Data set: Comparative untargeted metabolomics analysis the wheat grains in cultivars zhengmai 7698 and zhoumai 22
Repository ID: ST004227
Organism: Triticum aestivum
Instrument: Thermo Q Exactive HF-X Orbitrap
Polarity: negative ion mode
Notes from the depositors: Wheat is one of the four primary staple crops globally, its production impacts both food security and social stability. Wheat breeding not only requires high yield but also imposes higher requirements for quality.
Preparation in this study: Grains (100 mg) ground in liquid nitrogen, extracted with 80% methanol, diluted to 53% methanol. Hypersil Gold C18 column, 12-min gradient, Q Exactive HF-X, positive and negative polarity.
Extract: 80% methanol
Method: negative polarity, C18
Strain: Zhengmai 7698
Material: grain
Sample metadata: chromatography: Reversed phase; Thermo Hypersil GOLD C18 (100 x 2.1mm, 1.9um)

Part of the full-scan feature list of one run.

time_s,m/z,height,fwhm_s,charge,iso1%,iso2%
663,886.663,1.2e6,8,1,57,-
663,397.332,1.1e6,5,-,-,-
664,121.028,4.7e6,4,-,-,-
664,295.264,1.2e6,6,1,29,-
664,431.353,1.2e6,10,1,36,-
664,562.520,1.2e6,10,1,42,-
664,840.657,4.0e6,10,-,-,-
664,1030.602,2.7e6,8,1,36,-
664,608.526,2.6e6,9,1,42,-
664,661.505,1.3e6,9,1,50,-
665,393.301,3.2e6,5,1,23,-
666,248.954,1.4e6,14,-,-,-
666,1029.598,4.6e6,8,-,-,-
666,489.359,4.3e6,7,1,33,-
666,819.527,2.2e6,6,1,52,17
666,955.601,2.0e6,7,1,48,16
666,1001.606,1.6e6,7,1,64,-
666,1097.585,1.3e6,8,-,-,-
667,239.059,5.5e6,9,-,-,-
667,1173.761,1.9e6,7,1,85,39
667,826.526,1.6e6,6,1,46,-
667,225.025,1.4e6,11,-,-,-
667,112.988,1.1e6,14,-,-,-
669,212.999,1.2e6,72,-,-,-
670,447.384,1.2e6,5,1,28,-
670,451.341,1.6e6,6,1,34,-
671,395.278,3.7e6,5,1,24,-
671,281.285,1.3e6,5,-,-,-
671,937.590,5.7e6,6,1,53,24
671,1051.583,2.5e6,6,1,56,23
671,298.943,1.3e6,8,-,-,-
672,367.358,6.0e6,8,1,25,-
672,429.374,4.1e6,6,1,29,-
672,693.495,2.1e6,5,1,44,-
672,435.345,1.2e6,7,1,35,-
674,419.317,4.5e6,5,1,27,-
675,1061.825,4.5e6,4,1,64,29
675,112.982,2.2e6,4,-,-,-
675,895.152,1.8e6,5,1,32,-
675,891.546,1.5e6,8,1,54,17
676,555.214,7.6e6,5,1,25,6
676,487.227,7.2e6,5,1,26,5
676,419.239,6.3e6,5,1,23,-
676,623.202,5.3e6,5,1,29,-
676,691.190,4.5e6,5,1,27,-
676,759.177,4.0e6,5,1,28,-
676,777.553,3.4e6,8,1,51,-
676,827.165,3.1e6,5,1,30,9
676,589.518,1.9e6,4,1,41,-
676,397.245,1.5e6,6,1,31,-
676,813.530,1.3e6,8,1,58,38
676,413.222,1.3e6,5,-,-,-
676,963.139,1.2e6,5,1,31,-
677,693.451,1.9e6,17,1,46,-
678,437.364,3.3e6,11,-,-,-
678,747.510,1.2e6,13,-,-,-
680,397.332,1.4e6,5,1,28,-
680,1074.510,1.3e6,9,1,54,-
680,577.427,4.2e6,15,1,42,9
680,353.306,2.6e6,6,1,26,-
680,566.903,2.6e6,12,1,23,19
680,634.891,2.0e6,12,1,29,21
680,1006.524,1.8e6,11,-,-,-
680,758.499,1.3e6,13,1,43,-
680,702.879,1.3e6,12,1,36,-
680,1142.497,1.0e6,9,1,60,-
682,339.327,4.9e6,6,1,24,-
682,430.928,3.5e6,14,1,21,-
682,938.536,2.9e6,11,-,-,-
682,498.916,2.6e6,14,-,-,-
682,754.504,1.4e6,9,1,55,19
682,295.955,1.1e6,16,-,-,-
683,144.998,2.7e6,22,1,13,-
683,1007.527,1.0e6,9,1,31,-
683,362.941,8.3e6,15,1,19,15
683,226.966,6.6e6,22,1,14,17
683,224.027,2.1e6,18,-,-,-
683,473.400,1.5e6,7,1,35,-
684,294.953,6.5e6,17,-,-,-
684,870.549,6.3e6,10,1,50,15
684,743.543,5.3e6,19,-,-,-
684,743.488,3.1e6,20,-,-,-
684,939.539,1.6e6,11,1,32,-
684,563.552,1.5e6,9,1,34,-
685,409.369,2.9e6,7,1,33,-
685,297.047,1.7e6,17,-,-,-
685,312.291,1.7e6,17,-,-,-
685,854.831,1.2e6,11,-,-,-
686,742.584,8.0e6,9,1,44,15
686,718.856,3.5e6,11,-,-,-
686,788.590,3.2e6,8,1,53,18
686,786.844,2.4e6,10,-,-,-
686,839.554,2.1e6,7,1,51,18
686,744.492,1.4e6,19,-,-,-
686,309.280,8.2e6,5,1,21,-
686,377.267,1.8e6,5,1,26,-
686,793.547,1.1e6,7,1,37,-
687,650.869,5.4e6,11,-,-,-
687,443.353,1.9e6,5,1,27,-
688,624.521,7.6e6,7,1,43,10
